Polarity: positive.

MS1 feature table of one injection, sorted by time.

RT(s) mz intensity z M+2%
885 484.483 3.3e1 - -
885 495.480 2.7e1 - -
885 581.594 2.5e1 - -
885 101.506 1.9e1 - -
885 700.666 1.7e1 - -
885 244.896 1.3e1 - -
885 101.011 1.1e1 - -
886 508.494 5.6e1 - -
886 620.617 3.9e1 - -
886 698.649 1.2e1 - -
886 243.887 5.5e1 - -
886 726.476 3.6e1 - -
886 673.455 2.0e1 - -
886 178.997 1.7e1 - -
886 491.433 1.1e1 - -
887 590.557 4.3e1 - -
887 604.590 3.9e1 - -
887 478.443 2.1e1 - -
887 675.655 1.4e1 - -
887 584.525 2.7e1 - -
887 595.591 1.7e1 - -
887 629.554 1.2e1 - -
888 522.511 8.1e1 - -
888 376.329 4.2e1 - -
888 511.507 3.0e1 - -
888 614.568 2.8e1 - -
888 147.946 1.3e1 - -
888 562.532 4.7e1 - -
888 631.628 2.1e1 - -
889 520.500 6.9e1 - -
889 659.655 1.4e1 - -
889 114.076 1.3e1 - -
889 520.491 6.3e1 - -
889 634.637 4.3e1 - -
889 145.964 3.3e1 - -
889 714.682 1.4e1 - -
890 546.505 4.4e1 - -
890 537.540 2.7e1 - -
890 508.492 7.6e1 - -
890 568.579 4.1e1 - -
890 688.662 2.5e1 - -
891 550.538 7.1e1 - -
891 482.480 6.3e1 - -
891 140.996 6.5e1 - -
891 114.014 1.3e1 - -
892 510.510 7.4e1 - -
892 538.539 6.2e1 - -
892 532.496 5.8e1 - -
892 504.459 3.2e1 - -
892 517.462 1.4e1 - -
893 544.490 4.1e1 - -
893 596.594 3.9e1 - -
893 311.269 3.5e1 - -
893 577.569 2.6e1 - -
893 547.500 2.5e1 - -
893 539.541 3.6e1 - -
893 623.629 2.3e1 - -
893 657.602 1.2e1 - -
894 646.629 3.7e1 - -
895 624.642 4.8e1 - -
895 311.258 2.8e1 - -
896 243.895 6.6e1 - -
896 582.604 5.3e1 - -
896 691.506 1.4e1 - -
896 576.553 6.4e1 - -
896 562.535 6.3e1 - -
896 552.549 5.4e1 - -
896 688.678 2.8e1 - -
896 692.712 2.3e1 - -
897 522.508 8.0e1 - -
897 606.602 6.0e1 - -
897 468.459 4.4e1 - -
897 551.536 3.6e1 - -
897 612.617 2.7e1 - -
897 499.522 2.2e1 - -
897 435.368 1.1e1 - -
897 223.997 8.7e1 - -
897 608.608 6.1e1 - -
897 145.962 5.2e1 - -
897 636.641 4.8e1 - -
897 480.465 4.8e1 - -
897 662.647 3.5e1 - -
898 497.496 2.5e1 - -
898 483.481 2.5e1 - -
898 680.696 2.4e1 - -
898 100.959 1.8e1 - -
898 469.468 1.5e1 - -
899 536.518 9.4e1 - -
899 243.892 7.4e1 - -
899 498.509 5.3e1 - -
899 146.984 2.7e1 - -
899 100.964 1.9e1 - -
899 544.485 4.0e1 - -
899 633.620 3.7e1 - -
899 179.002 2.0e1 - -
899 101.970 1.3e1 - -
899 722.754 8.5e0 - -
900 354.343 7.2e1 - -
900 165.996 4.8e1 - -
900 521.493 4.0e1 - -
900 539.567 2.7e1 - -
900 405.168 2.2e1 - -
900 436.406 1.1e1 - -
901 564.554 7.7e1 - -
901 482.467 5.9e1 - -
901 526.537 5.7e1 - -
901 263.236 3.4e1 - -
901 686.660 3.1e1 - -
901 566.563 7.6e1 - -
901 602.554 4.6e1 - -
901 577.553 4.1e1 - -
901 561.522 3.4e1 - -
901 682.631 2.4e1 - -
901 559.379 1.5e1 - -
902 520.493 7.4e1 - -
902 282.282 7.1e1 - -
902 626.627 3.0e1 - -
902 516.465 2.3e1 - -
902 536.528 1.0e2 - -
902 578.563 8.2e1 - -
902 546.504 7.2e1 - -
902 186.991 5.1e1 - -
902 648.643 4.9e1 - -
902 101.009 3.5e1 - -
902 621.614 3.1e1 - -
902 509.476 2.7e1 - -
903 138.985 3.6e1 - -
903 644.625 3.4e1 - -
903 207.021 1.8e1 - -
903 510.507 8.8e1 - -
903 588.549 5.5e1 - -
903 528.541 2.5e1 - -
904 506.477 6.6e1 - -
904 518.478 5.4e1 - -
904 541.561 3.0e1 - -
904 611.635 2.8e1 - -
904 566.572 7.1e1 - -
904 482.473 6.5e1 - -
904 145.960 5.5e1 - -
904 499.507 2.2e1 - -
904 493.465 2.1e1 - -
905 632.622 5.8e1 - -
905 630.598 4.5e1 - -
905 573.533 3.4e1 - -
905 689.682 1.8e1 - -
905 480.454 6.3e1 - -
905 521.488 4.2e1 - -
905 579.574 3.5e1 - -
905 241.892 2.6e1 - -
906 570.498 3.3e1 - -
906 657.620 1.7e1 - -
906 113.517 1.5e1 - -
906 115.968 6.4e1 - -
906 100.015 6.4e1 - -
906 470.475 4.1e1 - -
906 504.469 3.6e1 - -
906 101.012 3.4e1 - -
906 691.704 2.4e1 - -
907 522.509 1.1e2 - -
907 520.486 7.7e1 - -
907 604.585 6.9e1 - -
907 165.997 5.8e1 - -
907 626.620 3.9e1 - -
907 137.970 3.2e1 - -
907 651.644 2.7e1 - -
907 560.525 7.2e1 - -
907 243.891 6.7e1 - -
907 413.303 5.2e1 - -
907 672.658 3.9e1 - -
907 178.999 3.2e1 - -
907 183.968 2.9e1 - -
907 740.725 1.7e1 - -
908 141.003 1.1e2 - -
908 526.537 8.8e1 - -
908 482.485 6.6e1 - -
908 145.964 5.8e1 - -
908 511.506 4.5e1 - -
908 103.960 3.0e1 - -
908 546.511 7.3e1 - -
908 484.494 5.8e1 - -
908 114.020 3.6e1 - -
908 647.598 2.0e1 - -
909 580.576 7.9e1 - -
909 146.990 3.6e1 - -
909 562.535 1.1e2 - -
909 564.552 8.6e1 - -
909 100.013 8.2e1 - -
909 534.513 7.9e1 - -
909 608.615 7.7e1 1 -
909 115.967 6.7e1 - -
909 604.595 6.1e1 - -
909 532.484 5.6e1 - -
909 650.660 5.4e1 - -
909 497.476 2.8e1 - -
909 661.648 2.8e1 - -
910 596.622 7.5e1 - -
910 744.748 1.2e1 - -
910 562.543 1.1e2 - -
910 624.648 5.9e1 - -
910 614.564 4.1e1 - -
